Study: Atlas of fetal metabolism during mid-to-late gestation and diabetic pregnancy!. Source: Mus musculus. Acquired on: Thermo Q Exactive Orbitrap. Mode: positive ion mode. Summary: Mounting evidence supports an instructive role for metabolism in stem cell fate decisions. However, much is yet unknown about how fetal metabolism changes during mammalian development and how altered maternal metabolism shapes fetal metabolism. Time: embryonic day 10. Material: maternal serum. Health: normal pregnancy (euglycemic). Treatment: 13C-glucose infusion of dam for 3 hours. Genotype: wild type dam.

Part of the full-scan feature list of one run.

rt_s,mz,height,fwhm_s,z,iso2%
11,167.154,5.5e4,24,-,-
18,212.130,4.3e4,17,-,-
18,215.138,4.3e3,34,-,-
21,426.163,4.3e3,30,-,-
25,194.997,4.3e3,24,-,-
28,462.145,5.6e3,55,-,-
28,645.124,5.4e3,55,-,-
28,201.184,4.8e3,14,-,-
28,313.982,4.1e3,17,-,-
28,388.341,4.0e3,24,-,-
31,257.062,5.1e3,24,-,-
31,179.106,4.7e3,17,-,-
31,229.199,4.4e3,51,-,-
35,157.170,4.8e4,61,1,-
35,203.955,3.9e3,27,-,-
38,339.620,7.0e3,58,-,-
38,129.091,4.7e3,24,-,-
41,212.059,4.9e4,37,-,-
41,212.113,1.2e4,55,-,-
41,137.025,4.9e3,27,-,-
41,209.153,4.4e3,24,-,-
45,212.062,6.3e4,75,-,-
45,212.175,5.5e4,14,-,-
45,212.011,5.4e4,14,-,-
45,171.120,6.5e3,27,-,-
45,327.077,6.2e3,24,-,-
45,192.138,4.6e3,31,-,-
45,147.080,4.6e3,45,-,-
45,260.149,4.1e3,48,-,-
52,212.065,1.7e4,38,-,-
52,76.040,5.4e3,48,-,-
52,201.148,4.7e3,55,-,-
52,234.115,4.4e3,24,-,-
52,104.067,4.2e3,34,-,-
55,212.014,5.8e4,20,-,-
55,212.105,4.2e4,48,-,-
55,207.133,5.5e3,45,-,-
58,335.157,7.1e3,62,-,-
58,251.127,5.2e3,41,-,-
58,225.184,5.2e3,27,-,-
58,226.159,5.1e3,24,-,-
58,627.113,5.0e3,61,-,-
58,211.096,4.6e3,34,-,-
58,199.096,4.6e3,45,-,-
58,111.081,4.3e3,24,-,-
62,212.178,5.3e4,31,-,-
62,227.163,5.8e3,48,-,-
62,220.177,5.5e3,58,-,-
62,81.017,5.4e3,27,-,-
62,220.132,5.4e3,51,-,-
62,205.118,5.2e3,38,-,-
62,73.065,4.9e3,24,-,-
62,201.185,4.7e3,27,-,-
66,171.120,7.8e3,24,-,-
66,408.367,5.9e3,31,-,-
66,342.169,5.7e3,65,-,-
66,218.102,5.6e3,55,-,-
66,143.070,5.0e3,48,-,-
66,213.064,5.0e3,65,-,-
66,526.429,4.9e3,14,-,-
66,262.123,4.8e3,41,-,-
69,212.081,1.8e4,24,-,-
72,212.127,5.7e4,78,-,-
72,161.117,4.9e3,51,-,-
79,423.182,5.3e4,64,-,-
85,309.524,2.6e5,12,-,-
88,427.264,3.5e5,12,-,-
88,478.973,3.2e5,12,-,-
88,422.592,2.6e5,12,-,-
88,126.079,2.5e5,12,-,-
91,85.507,3.5e5,19,-,-
91,419.314,3.5e5,39,-,-
91,84.396,3.4e5,17,-,-
91,568.455,3.4e5,17,-,-
91,86.951,3.0e5,19,-,-
91,71.085,2.9e5,11,-,-
91,87.399,2.1e5,14,-,-
91,92.732,2.1e5,14,-,-
93,732.551,3.2e5,14,-,-
93,419.773,3.1e5,19,-,-
93,141.136,3.1e5,19,-,-
93,564.900,3.1e5,22,-,-
93,70.820,2.7e5,25,-,-
93,81.069,2.6e5,14,-,-
96,474.232,3.1e5,16,-,-
96,165.163,1.9e5,25,-,-
99,125.096,3.5e5,47,-,-
99,105.069,3.5e5,14,-,-
99,308.294,3.1e5,17,-,-
99,561.181,3.1e5,25,-,-
99,107.086,3.1e5,30,-,-
99,254.247,3.0e5,25,-,-
99,564.918,3.0e5,25,-,-
99,435.393,3.0e5,19,-,-
102,135.117,3.4e5,22,-,-
102,280.198,3.4e5,27,-,-
102,293.691,3.3e5,36,-,-
102,118.065,2.9e5,25,-,-
102,322.193,2.8e5,25,-,-
102,385.163,2.7e5,14,-,-
102,417.153,2.4e5,16,-,-
104,248.164,3.5e5,14,-,-
104,149.132,3.4e5,25,-,-
104,256.154,3.3e5,16,-,-
104,196.169,3.0e5,30,-,-
104,123.117,2.5e5,17,-,-
104,183.137,2.3e5,28,-,-
107,398.325,3.4e5,16,-,-
107,370.294,3.1e5,14,-,-
107,278.159,3.1e5,16,-,-
110,266.159,3.1e5,16,-,-
110,172.193,3.1e5,25,-,-
110,169.085,2.7e5,16,-,-
110,169.122,2.3e5,19,-,-
110,211.132,2.3e5,11,-,-
110,318.190,2.0e5,25,-,-
110,260.185,2.0e5,48,-,-
113,441.331,3.0e5,14,-,-
113,258.169,3.0e5,17,-,-
113,179.063,2.9e5,17,-,-
113,396.310,2.8e5,19,-,-
113,204.123,2.8e5,22,-,-
113,111.080,2.8e5,47,-,-
113,263.935,2.3e5,20,-,-
113,193.122,2.1e5,36,-,-
113,183.101,1.7e5,22,-,-
113,149.117,1.7e5,25,-,-
115,166.086,3.5e5,17,-,-
115,186.112,3.4e5,31,-,-
115,230.175,3.1e5,16,-,-
115,250.200,3.0e5,14,-,-
115,292.211,2.6e5,19,-,-
115,189.160,2.5e5,20,-,-
115,439.388,2.4e5,26,-,-
115,290.195,2.4e5,17,-,-
118,218.138,3.1e5,35,-,-
118,139.111,3.0e5,19,-,-
118,172.157,2.7e5,28,-,-
118,274.164,2.5e5,25,-,-
118,226.143,2.3e5,37,-,-
118,230.139,2.1e5,137,-,-
118,349.237,1.8e5,20,-,-
121,285.132,3.5e5,11,-,-
121,218.084,3.0e5,29,-,-
121,687.448,3.0e5,8,-,-
121,208.097,2.4e5,8,-,-
121,140.107,1.7e5,22,-,-
121,412.305,1.7e5,23,-,-
124,201.083,2.1e5,26,-,-
127,280.215,2.3e5,23,-,-
127,563.412,1.9e5,23,-,-
127,128.107,1.5e5,26,-,-
127,585.531,1.1e5,23,-,-
130,590.359,2.6e5,51,-,-
130,280.317,2.3e5,23,-,-
130,563.702,2.0e5,15,-,-
130,201.192,2.0e5,23,-,-
130,193.193,1.8e5,23,-,-
130,146.060,1.6e5,21,-,-
130,247.053,1.5e5,21,-,-
130,227.127,1.3e5,26,-,-
130,138.091,1.2e5,23,-,-
130,311.305,1.0e5,33,-,-
132,162.112,3.2e5,42,-,-
132,469.399,1.6e5,39,-,-
132,174.055,1.2e5,27,-,-
132,217.191,9.0e4,21,-,-
135,251.102,3.3e5,55,-,-
135,172.096,2.4e5,79,-,-
135,100.076,2.4e5,39,-,-
135,197.093,1.5e5,24,-,-
135,170.096,1.3e5,219,-,-
135,183.112,9.7e4,39,-,-
138,342.310,3.1e5,51,-,-
138,282.215,2.2e5,21,-,-
138,245.037,1.3e5,21,-,-
138,282.109,7.8e4,30,-,-
138,314.324,7.3e4,46,-,-
141,251.048,2.7e5,48,-,-
141,210.110,1.8e5,49,-,-
141,226.083,8.6e4,30,-,-
141,119.085,7.2e4,27,-,-
144,158.081,2.5e5,90,-,-
144,332.330,1.9e5,33,-,-
144,86.060,1.8e5,33,-,-
144,132.102,1.7e5,39,-,-
144,202.107,1.3e5,101,-,-
144,283.331,1.2e5,27,-,-
144,175.086,1.1e5,30,-,-
144,280.209,1.0e5,27,-,-
144,248.110,7.7e4,43,-,-
144,204.069,7.5e4,45,-,-
144,532.353,6.4e4,30,-,-
147,313.320,3.2e5,71,-,-
147,162.058,1.2e5,49,-,-
147,234.133,9.2e4,97,-,-
147,400.243,9.1e4,135,-,-
147,591.362,8.1e4,36,-,-
147,252.105,5.9e4,34,-,-
147,343.314,5.4e4,34,-,-
